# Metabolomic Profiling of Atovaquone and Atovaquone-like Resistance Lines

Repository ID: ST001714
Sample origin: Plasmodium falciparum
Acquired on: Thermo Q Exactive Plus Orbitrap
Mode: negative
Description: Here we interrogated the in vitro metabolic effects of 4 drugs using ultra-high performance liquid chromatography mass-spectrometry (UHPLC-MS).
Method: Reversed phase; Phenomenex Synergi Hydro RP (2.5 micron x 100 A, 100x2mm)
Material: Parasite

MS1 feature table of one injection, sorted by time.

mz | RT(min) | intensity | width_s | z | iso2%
471.380 | 18.99 | 9.7e4 | 10 | - | -
418.315 | 18.99 | 7.3e4 | 6 | - | -
541.458 | 19.00 | 1.2e5 | 5 | 1 | -
250.976 | 19.00 | 6.2e4 | 4 | - | -
607.506 | 19.00 | 5.2e4 | 3 | - | -
536.380 | 19.00 | 5.1e4 | 5 | - | -
264.137 | 19.01 | 3.0e5 | 6 | 1 | 31
275.187 | 19.01 | 2.5e5 | 8 | 1 | -
395.328 | 19.01 | 2.3e5 | 6 | 1 | -
292.192 | 19.01 | 1.0e5 | 12 | - | -
467.349 | 19.01 | 8.4e4 | 14 | - | -
374.266 | 19.01 | 8.1e4 | 7 | - | -
388.271 | 19.01 | 7.2e4 | 27 | - | -
401.338 | 19.02 | 2.8e5 | 10 | 1 | -
415.318 | 19.02 | 2.6e5 | 8 | 1 | -
391.274 | 19.02 | 2.4e5 | 7 | 1 | 29
323.234 | 19.02 | 1.9e5 | 14 | 1 | -
395.255 | 19.02 | 1.5e5 | 9 | - | -
384.312 | 19.02 | 1.4e5 | 10 | - | -
309.255 | 19.02 | 1.3e5 | 6 | - | -
293.179 | 19.02 | 1.2e5 | 8 | - | -
355.297 | 19.02 | 1.1e5 | 8 | - | -
493.365 | 19.02 | 1.1e5 | 7 | - | -
304.186 | 19.02 | 1.1e5 | 6 | - | -
453.334 | 19.02 | 1.1e5 | 15 | - | -
521.360 | 19.02 | 9.7e4 | 13 | - | -
371.328 | 19.02 | 9.6e4 | 8 | - | -
375.229 | 19.02 | 9.5e4 | 8 | 1 | -
382.260 | 19.02 | 9.1e4 | 8 | - | -
520.375 | 19.02 | 8.2e4 | 6 | - | -
579.511 | 19.02 | 7.7e4 | 5 | - | -
292.156 | 19.02 | 6.2e4 | 39 | - | -
535.375 | 19.02 | 5.6e4 | 8 | - | -
454.318 | 19.02 | 4.9e4 | 3 | - | -
299.186 | 19.02 | 4.7e4 | 12 | - | -
260.142 | 19.03 | 1.0e5 | 8 | - | -
451.318 | 19.03 | 6.6e4 | 10 | - | -
306.171 | 19.03 | 5.5e4 | 37 | - | -
408.312 | 19.03 | 4.6e4 | 4 | - | -
359.211 | 19.04 | 1.9e5 | 11 | - | -
595.506 | 19.04 | 1.0e5 | 6 | 1 | -
375.206 | 19.04 | 9.1e4 | 7 | - | -
399.250 | 19.05 | 1.7e5 | 10 | - | -
267.160 | 19.05 | 1.5e5 | 14 | - | -
507.380 | 19.05 | 7.1e4 | 6 | - | -
361.208 | 19.05 | 5.3e4 | 9 | - | -
512.359 | 19.05 | 4.9e4 | 4 | - | -
295.155 | 19.05 | 4.8e4 | 6 | - | -
397.234 | 19.05 | 4.8e4 | 24 | - | -
349.213 | 19.05 | 4.7e4 | 13 | - | -
509.359 | 19.06 | 2.1e5 | 8 | 1 | -
285.218 | 19.06 | 1.2e5 | 33 | - | -
509.396 | 19.06 | 1.2e5 | 6 | - | -
424.307 | 19.06 | 9.0e4 | 6 | - | -
308.234 | 19.06 | 8.5e4 | 5 | - | -
537.391 | 19.06 | 6.3e4 | 17 | - | -
550.386 | 19.06 | 5.5e4 | 15 | - | -
334.179 | 19.07 | 2.0e5 | 37 | - | -
434.266 | 19.07 | 1.0e5 | 5 | - | -
336.176 | 19.07 | 6.0e4 | 24 | - | -
538.448 | 19.07 | 4.7e4 | 5 | - | -
413.274 | 19.07 | 4.6e4 | 5 | - | -
279.208 | 19.08 | 2.2e5 | 9 | 1 | -
372.239 | 19.08 | 2.2e5 | 19 | - | -
322.197 | 19.08 | 1.4e5 | 23 | - | -
329.216 | 19.08 | 1.0e5 | 54 | - | -
388.226 | 19.08 | 6.7e4 | 17 | - | -
344.211 | 19.08 | 6.4e4 | 4 | - | -
385.235 | 19.08 | 6.3e4 | 48 | - | -
374.245 | 19.08 | 6.2e4 | 5 | - | -
481.365 | 19.08 | 5.1e4 | 14 | - | -
526.395 | 19.08 | 5.1e4 | 6 | - | -
321.185 | 19.08 | 4.8e4 | 3 | - | -
311.135 | 19.08 | 4.7e4 | 14 | - | -
298.221 | 19.08 | 4.6e4 | 6 | - | -
333.177 | 19.09 | 1.3e5 | 9 | - | -
333.195 | 19.09 | 1.3e5 | 8 | - | -
284.103 | 19.09 | 1.3e5 | 18 | - | -
381.240 | 19.09 | 1.1e5 | 40 | - | -
358.243 | 19.09 | 6.4e4 | 7 | - | -
578.417 | 19.09 | 6.2e4 | 15 | - | -
590.287 | 19.09 | 4.7e4 | 4 | - | -
355.224 | 19.10 | 3.0e5 | 13 | 1 | -
318.228 | 19.10 | 1.7e5 | 8 | - | -
253.145 | 19.10 | 1.3e5 | 6 | - | -
456.017 | 19.10 | 7.4e4 | 5 | - | -
399.991 | 19.10 | 7.1e4 | 5 | - | -
599.184 | 19.10 | 6.1e4 | 3 | - | -
380.292 | 19.10 | 6.0e4 | 10 | - | -
418.996 | 19.10 | 5.5e4 | 4 | - | -
460.029 | 19.11 | 2.2e5 | 5 | - | -
522.355 | 19.11 | 1.0e5 | 10 | - | -
382.224 | 19.11 | 7.8e4 | 55 | - | -
395.364 | 19.11 | 7.2e4 | 12 | - | -
498.100 | 19.11 | 7.1e4 | 5 | - | -
435.984 | 19.11 | 6.8e4 | 3 | - | -
583.153 | 19.11 | 5.8e4 | 5 | - | -
459.033 | 19.11 | 5.3e4 | 3 | - | -
649.455 | 19.11 | 5.3e4 | 3 | - | -
516.110 | 19.12 | 5.7e4 | 5 | - | -
334.203 | 19.12 | 5.2e4 | 100 | - | -
594.412 | 19.12 | 4.8e4 | 13 | - | -
278.143 | 19.13 | 7.9e4 | 7 | - | -
315.193 | 19.13 | 5.9e4 | 11 | - | -
345.195 | 19.14 | 1.4e5 | 9 | - | -
372.250 | 19.14 | 1.2e5 | 27 | - | -
294.184 | 19.14 | 1.1e5 | 9 | - | -
336.302 | 19.14 | 7.7e4 | 5 | - | -
552.401 | 19.14 | 5.9e4 | 12 | - | -
407.255 | 19.15 | 3.1e5 | 6 | 1 | -
335.211 | 19.15 | 2.8e5 | 8 | 1 | -
314.234 | 19.15 | 2.6e5 | 10 | 1 | -
258.207 | 19.15 | 2.2e5 | 8 | 1 | -
349.226 | 19.15 | 2.1e5 | 7 | - | -
313.250 | 19.15 | 1.9e5 | 7 | - | -
283.239 | 19.15 | 1.7e5 | 8 | - | -
366.229 | 19.15 | 1.7e5 | 35 | 1 | -
318.192 | 19.15 | 1.3e5 | 7 | - | -
251.176 | 19.15 | 8.2e4 | 8 | - | -
329.153 | 19.15 | 7.8e4 | 5 | - | -
593.417 | 19.15 | 6.3e4 | 21 | - | -
590.370 | 19.15 | 6.3e4 | 4 | - | -
375.179 | 19.15 | 6.2e4 | 5 | - | -
596.428 | 19.15 | 6.2e4 | 13 | - | -
606.412 | 19.15 | 6.1e4 | 12 | - | -
351.223 | 19.15 | 5.8e4 | 6 | - | -
278.213 | 19.15 | 5.8e4 | 19 | - | -
624.954 | 19.15 | 5.5e4 | 5 | - | -
597.412 | 19.15 | 4.7e4 | 6 | - | -
366.276 | 19.15 | 4.6e4 | 7 | - | -
890.159 | 19.16 | 2.7e5 | 6 | 1 | -
278.176 | 19.16 | 2.5e5 | 17 | 1 | -
402.211 | 19.16 | 1.5e5 | 6 | - | -
592.397 | 19.16 | 7.2e4 | 6 | - | -
520.276 | 19.16 | 5.8e4 | 4 | - | -
610.444 | 19.16 | 5.2e4 | 5 | - | -
423.323 | 19.17 | 2.0e5 | 13 | 1 | -
378.190 | 19.17 | 1.2e5 | 6 | - | -
642.449 | 19.17 | 1.1e5 | 4 | 1 | -
418.315 | 19.17 | 1.0e5 | 8 | 1 | -
373.312 | 19.17 | 9.1e4 | 7 | - | -
346.203 | 19.17 | 8.8e4 | 9 | - | -
401.215 | 19.17 | 8.1e4 | 6 | - | -
374.274 | 19.17 | 6.7e4 | 13 | - | -
377.245 | 19.17 | 6.1e4 | 30 | - | -
360.258 | 19.17 | 5.7e4 | 8 | - | -
647.477 | 19.17 | 5.2e4 | 5 | - | -
372.220 | 19.17 | 5.0e4 | 6 | - | -
645.460 | 19.18 | 2.8e5 | 5 | 1 | -
343.971 | 19.18 | 1.3e5 | 6 | - | -
455.386 | 19.18 | 7.2e4 | 36 | - | -
661.564 | 19.18 | 6.6e4 | 3 | - | -
659.476 | 19.18 | 6.1e4 | 4 | - | -
428.313 | 19.19 | 2.5e5 | 12 | 1 | -
575.418 | 19.19 | 1.5e5 | 6 | 1 | -
394.294 | 19.19 | 1.4e5 | 8 | - | -
411.262 | 19.19 | 1.2e5 | 6 | - | -
371.247 | 19.19 | 1.0e5 | 8 | - | -
508.375 | 19.19 | 6.6e4 | 9 | - | -
539.406 | 19.19 | 5.7e4 | 22 | - | -
283.203 | 19.19 | 5.3e4 | 10 | - | -
408.279 | 19.19 | 4.8e4 | 3 | - | -
373.271 | 19.20 | 3.0e5 | 14 | - | -
412.271 | 19.20 | 2.2e5 | 8 | 1 | -
413.339 | 19.20 | 1.9e5 | 7 | 1 | -
309.171 | 19.20 | 1.7e5 | 10 | 1 | -
579.402 | 19.20 | 1.6e5 | 8 | 1 | -
268.228 | 19.20 | 6.0e4 | 6 | - | -
691.575 | 19.20 | 4.6e4 | 4 | - | -
566.381 | 19.21 | 6.5e4 | 5 | - | -
448.326 | 19.22 | 8.1e4 | 7 | - | -
526.386 | 19.22 | 4.8e4 | 11 | - | -
702.518 | 19.22 | 2.3e5 | 5 | 1 | -
329.208 | 19.22 | 1.4e5 | 6 | - | -
623.439 | 19.22 | 1.2e5 | 4 | - | -
442.317 | 19.22 | 8.6e4 | 12 | - | -
459.269 | 19.22 | 7.4e4 | 8 | - | -
368.292 | 19.22 | 6.8e4 | 9 | - | -
322.275 | 19.22 | 6.6e4 | 14 | - | -
435.249 | 19.22 | 6.5e4 | 8 | - | -
329.197 | 19.22 | 6.4e4 | 6 | - | -
625.516 | 19.22 | 5.9e4 | 5 | - | -
290.176 | 19.22 | 5.6e4 | 16 | - | -
629.465 | 19.22 | 5.3e4 | 5 | - | -
415.282 | 19.22 | 4.8e4 | 17 | - | -
350.281 | 19.22 | 4.7e4 | 5 | - | -
305.164 | 19.23 | 2.8e5 | 6 | 1 | 27
636.460 | 19.23 | 1.4e5 | 5 | 1 | -
292.205 | 19.23 | 1.0e5 | 6 | - | -
496.339 | 19.23 | 7.1e4 | 6 | - | -
302.234 | 19.24 | 1.1e5 | 8 | - | -
256.228 | 19.24 | 9.7e4 | 6 | - | -
302.189 | 19.25 | 2.0e5 | 6 | - | -
484.412 | 19.25 | 8.0e4 | 8 | - | -
332.223 | 19.25 | 5.9e4 | 9 | - | -
563.407 | 19.25 | 5.2e4 | 6 | - | -
389.258 | 19.26 | 3.1e5 | 8 | 1 | 33
304.186 | 19.26 | 6.6e4 | 5 | - | -
580.433 | 19.26 | 5.3e4 | 19 | - | -
406.224 | 19.26 | 5.1e4 | 9 | - | -
559.375 | 19.26 | 4.8e4 | 4 | - | -
297.218 | 19.27 | 2.9e5 | 10 | 1 | -
395.328 | 19.27 | 1.7e5 | 8 | 1 | -
328.177 | 19.27 | 5.8e4 | 12 | - | -
410.339 | 19.27 | 4.9e4 | 7 | - | -
409.271 | 19.28 | 1.8e5 | 10 | 1 | -
391.224 | 19.28 | 5.7e4 | 6 | - | -
301.205 | 19.29 | 1.8e5 | 6 | - | -
362.245 | 19.29 | 6.5e4 | 7 | - | -
303.202 | 19.29 | 6.0e4 | 6 | - | -
307.203 | 19.30 | 1.0e5 | 7 | - | -
387.323 | 19.30 | 5.1e4 | 8 | - | -
325.250 | 19.31 | 2.5e5 | 7 | 1 | -
350.234 | 19.31 | 2.3e5 | 9 | 1 | -
499.375 | 19.31 | 1.4e5 | 5 | - | -
364.213 | 19.31 | 1.4e5 | 14 | 1 | -
379.260 | 19.31 | 1.2e5 | 8 | - | -
333.218 | 19.31 | 6.9e4 | 9 | - | -
394.224 | 19.31 | 5.1e4 | 50 | - | -
269.176 | 19.31 | 4.8e4 | 10 | - | -
386.266 | 19.31 | 4.7e4 | 5 | - | -
298.163 | 19.32 | 1.8e5 | 5 | - | -
306.207 | 19.32 | 1.6e5 | 6 | - | -
322.185 | 19.32 | 1.6e5 | 5 | - | -
321.189 | 19.32 | 8.0e4 | 4 | - | -
517.386 | 19.32 | 7.0e4 | 5 | - | -
381.312 | 19.32 | 5.2e4 | 17 | - | -
513.391 | 19.32 | 5.1e4 | 6 | - | -
392.277 | 19.32 | 5.1e4 | 5 | - | -
362.198 | 19.32 | 5.1e4 | 25 | - | -
363.214 | 19.32 | 5.0e4 | 3 | - | -
318.208 | 19.32 | 4.7e4 | 12 | - | -
627.532 | 19.33 | 1.9e5 | 5 | 1 | -
592.542 | 19.33 | 9.5e4 | 4 | - | -
623.537 | 19.33 | 7.2e4 | 4 | - | -
501.391 | 19.33 | 5.7e4 | 4 | - | -
512.407 | 19.33 | 5.3e4 | 5 | - | -
650.547 | 19.33 | 4.8e4 | 5 | - | -
322.215 | 19.33 | 4.8e4 | 7 | - | -
647.537 | 19.33 | 4.7e4 | 3 | - | -
625.516 | 19.34 | 1.2e5 | 5 | 1 | -
543.474 | 19.34 | 9.0e4 | 4 | - | -
680.595 | 19.34 | 6.8e4 | 5 | - | -
565.456 | 19.34 | 6.4e4 | 3 | - | -
608.537 | 19.34 | 6.0e4 | 4 | - | -
682.611 | 19.34 | 5.2e4 | 3 | - | -
490.313 | 19.34 | 5.0e4 | 5 | - | -
415.318 | 19.35 | 2.8e5 | 18 | - | -
611.538 | 19.35 | 2.2e5 | 5 | 1 | -
422.295 | 19.35 | 2.2e5 | 6 | 1 | -
362.283 | 19.35 | 2.2e5 | 5 | 1 | 30
431.334 | 19.35 | 2.2e5 | 5 | - | -
675.602 | 19.35 | 1.8e5 | 4 | 1 | -
309.171 | 19.35 | 1.7e5 | 5 | - | -
333.231 | 19.35 | 1.1e5 | 6 | - | -
262.181 | 19.35 | 1.1e5 | 17 | - | -
593.526 | 19.35 | 9.1e4 | 5 | - | -
658.581 | 19.35 | 9.0e4 | 5 | - | -
398.210 | 19.35 | 8.8e4 | 6 | - | -
331.260 | 19.35 | 8.7e4 | 6 | - | -
555.474 | 19.35 | 8.2e4 | 5 | - | -
384.265 | 19.35 | 6.9e4 | 3 | - | -
344.223 | 19.35 | 6.7e4 | 7 | - | -
418.354 | 19.35 | 6.6e4 | 5 | - | -
349.213 | 19.35 | 6.6e4 | 17 | - | -
553.458 | 19.35 | 6.4e4 | 4 | - | -
607.506 | 19.35 | 6.0e4 | 3 | - | -
535.448 | 19.35 | 5.7e4 | 2 | - | -
582.449 | 19.35 | 5.6e4 | 9 | - | -
372.312 | 19.35 | 5.3e4 | 3 | - | -
260.187 | 19.36 | 2.2e5 | 7 | - | -
382.260 | 19.36 | 1.9e5 | 22 | - | -
386.328 | 19.36 | 1.7e5 | 6 | - | -
622.553 | 19.36 | 1.7e5 | 3 | 1 | -
527.479 | 19.36 | 1.0e5 | 5 | - | -
940.156 | 19.36 | 8.7e4 | 5 | - | -
485.432 | 19.36 | 7.1e4 | 6 | - | -
349.190 | 19.36 | 6.0e4 | 6 | - | -
662.584 | 19.37 | 1.4e5 | 5 | 1 | -
368.969 | 19.37 | 7.0e4 | 5 | - | -
637.454 | 19.37 | 5.4e4 | 3 | - | -
426.323 | 19.37 | 4.8e4 | 14 | - | -
730.501 | 19.38 | 2.4e5 | 5 | 1 | -
668.486 | 19.38 | 2.4e5 | 7 | 1 | -
576.402 | 19.38 | 1.3e5 | 5 | 1 | -
738.947 | 19.38 | 9.9e4 | 5 | - | -
716.556 | 19.38 | 9.5e4 | 5 | - | -
634.480 | 19.38 | 6.1e4 | 6 | - | -
694.574 | 19.38 | 5.8e4 | 3 | - | -
681.517 | 19.38 | 5.4e4 | 5 | - | -
263.129 | 19.38 | 5.0e4 | 6 | - | -
652.491 | 19.39 | 2.9e5 | 5 | 1 | -
663.507 | 19.39 | 1.8e5 | 5 | 1 | -
666.470 | 19.39 | 1.5e5 | 7 | - | -
716.534 | 19.39 | 1.1e5 | 6 | 1 | -
721.549 | 19.39 | 8.5e4 | 7 | 1 | -
664.454 | 19.39 | 6.1e4 | 5 | - | -
385.344 | 19.39 | 5.0e4 | 7 | - | -
403.237 | 19.40 | 1.6e5 | 9 | - | -
636.460 | 19.40 | 9.2e4 | 6 | - | -
719.534 | 19.40 | 8.8e4 | 6 | 1 | -
568.433 | 19.40 | 7.7e4 | 6 | - | -
680.485 | 19.40 | 7.1e4 | 5 | - | -
301.250 | 19.40 | 6.6e4 | 8 | - | -
624.459 | 19.40 | 6.3e4 | 6 | - | -
463.248 | 19.40 | 6.1e4 | 5 | - | -
665.523 | 19.40 | 6.1e4 | 4 | - | -
471.292 | 19.40 | 5.5e4 | 5 | - | -
405.234 | 19.40 | 5.4e4 | 7 | - | -
720.517 | 19.40 | 5.0e4 | 5 | - | -
594.412 | 19.40 | 4.8e4 | 8 | - | -
317.251 | 19.40 | 4.8e4 | 11 | - | -
667.502 | 19.41 | 2.8e5 | 7 | 1 | -
757.510 | 19.41 | 2.5e5 | 4 | 1 | -
672.460 | 19.41 | 2.4e5 | 5 | 1 | -
320.223 | 19.41 | 2.3e5 | 8 | 1 | -
636.532 | 19.41 | 2.2e5 | 7 | 1 | -
334.902 | 19.41 | 1.6e5 | 6 | - | -
332.905 | 19.41 | 1.2e5 | 6 | - | -
263.213 | 19.41 | 1.2e5 | 7 | - | -
430.256 | 19.41 | 1.2e5 | 6 | - | -
699.535 | 19.41 | 9.6e4 | 5 | 1 | -
336.899 | 19.41 | 9.3e4 | 5 | - | -
691.501 | 19.41 | 8.3e4 | 6 | 1 | -
429.278 | 19.41 | 7.6e4 | 5 | - | -
265.181 | 19.41 | 6.8e4 | 10 | - | -
626.475 | 19.41 | 6.8e4 | 7 | - | -
425.219 | 19.41 | 6.7e4 | 5 | - | -
648.460 | 19.41 | 6.5e4 | 12 | - | -
749.544 | 19.41 | 6.3e4 | 5 | - | -
707.496 | 19.41 | 5.9e4 | 5 | - | -
769.399 | 19.41 | 5.6e4 | 5 | - | -
693.480 | 19.41 | 5.3e4 | 4 | - | -
531.266 | 19.41 | 5.2e4 | 4 | - | -
596.428 | 19.41 | 5.1e4 | 10 | - | -
536.334 | 19.41 | 5.0e4 | 5 | - | -
435.248 | 19.41 | 4.9e4 | 7 | - | -
663.470 | 19.42 | 1.3e5 | 9 | 1 | -
526.386 | 19.42 | 7.0e4 | 15 | - | -
347.234 | 19.43 | 1.3e5 | 16 | - | -
610.444 | 19.43 | 7.4e4 | 7 | - | -
566.417 | 19.43 | 7.3e4 | 5 | - | -
617.465 | 19.43 | 6.5e4 | 5 | - | -
471.380 | 19.44 | 1.4e5 | 9 | 1 | -
355.224 | 19.45 | 2.2e5 | 10 | 1 | -
280.179 | 19.45 | 1.8e5 | 6 | - | -
717.518 | 19.45 | 1.7e5 | 6 | 1 | -
393.349 | 19.45 | 1.7e5 | 8 | 1 | -
578.417 | 19.45 | 1.6e5 | 7 | 1 | -
723.565 | 19.45 | 1.5e5 | 9 | 1 | -
373.244 | 19.45 | 8.0e4 | 16 | - | -
367.304 | 19.45 | 5.1e4 | 3 | - | -
536.370 | 19.46 | 2.6e5 | 6 | 1 | -
413.266 | 19.46 | 1.0e5 | 13 | - | -
609.460 | 19.46 | 7.5e4 | 6 | - | -
638.476 | 19.46 | 6.6e4 | 8 | - | -
441.406 | 19.46 | 5.2e4 | 5 | - | -
385.307 | 19.46 | 1.5e5 | 8 | 1 | -
372.214 | 19.46 | 1.4e5 | 7 | - | -
469.328 | 19.46 | 1.2e5 | 8 | 1 | -
608.428 | 19.46 | 5.5e4 | 4 | - | -
311.206 | 19.46 | 5.2e4 | 10 | - | -
624.496 | 19.46 | 4.7e4 | 3 | - | -
371.255 | 19.47 | 2.7e5 | 10 | 1 | -
470.396 | 19.47 | 1.9e5 | 16 | 1 | -
429.325 | 19.47 | 8.1e4 | 8 | - | -
667.538 | 19.47 | 6.6e4 | 3 | - | -
370.215 | 19.47 | 5.6e4 | 6 | - | -
405.259 | 19.47 | 5.6e4 | 15 | - | -
320.187 | 19.47 | 5.2e4 | 32 | - | -
298.222 | 19.47 | 5.1e4 | 9 | - | -
269.223 | 19.47 | 4.9e4 | 8 | - | -
447.336 | 19.47 | 4.8e4 | 7 | - | -
282.948 | 19.47 | 4.7e4 | 5 | - | -
350.245 | 19.47 | 4.7e4 | 3 | - | -
385.227 | 19.48 | 2.0e5 | 7 | 1 | 32
387.250 | 19.48 | 7.4e4 | 7 | - | -
411.250 | 19.48 | 6.1e4 | 21 | - | -
374.218 | 19.48 | 5.1e4 | 18 | - | -
319.216 | 19.49 | 1.1e5 | 9 | - | -
394.333 | 19.49 | 9.7e4 | 9 | - | -
592.433 | 19.49 | 6.9e4 | 9 | - | -
494.396 | 19.49 | 6.4e4 | 6 | - | -
265.192 | 19.49 | 6.4e4 | 23 | - | -
542.479 | 19.49 | 6.0e4 | 9 | - | -
293.224 | 19.49 | 5.6e4 | 9 | - | -
437.266 | 19.49 | 4.8e4 | 30 | - | -
250.153 | 19.49 | 4.7e4 | 4 | - | -
321.218 | 19.49 | 4.6e4 | 15 | - | -
529.137 | 19.49 | 4.6e4 | 3 | - | -
316.169 | 19.50 | 3.0e5 | 6 | 1 | 32
391.274 | 19.50 | 2.7e5 | 9 | 1 | -
305.208 | 19.50 | 2.4e5 | 6 | 1 | -
335.211 | 19.50 | 2.3e5 | 20 | - | -
292.205 | 19.50 | 1.4e5 | 6 | - | -
347.211 | 19.50 | 1.3e5 | 6 | - | -
274.202 | 19.50 | 1.2e5 | 10 | - | -
433.357 | 19.50 | 1.2e5 | 6 | - | -
257.176 | 19.50 | 1.1e5 | 6 | - | -
375.242 | 19.50 | 1.1e5 | 6 | - | -
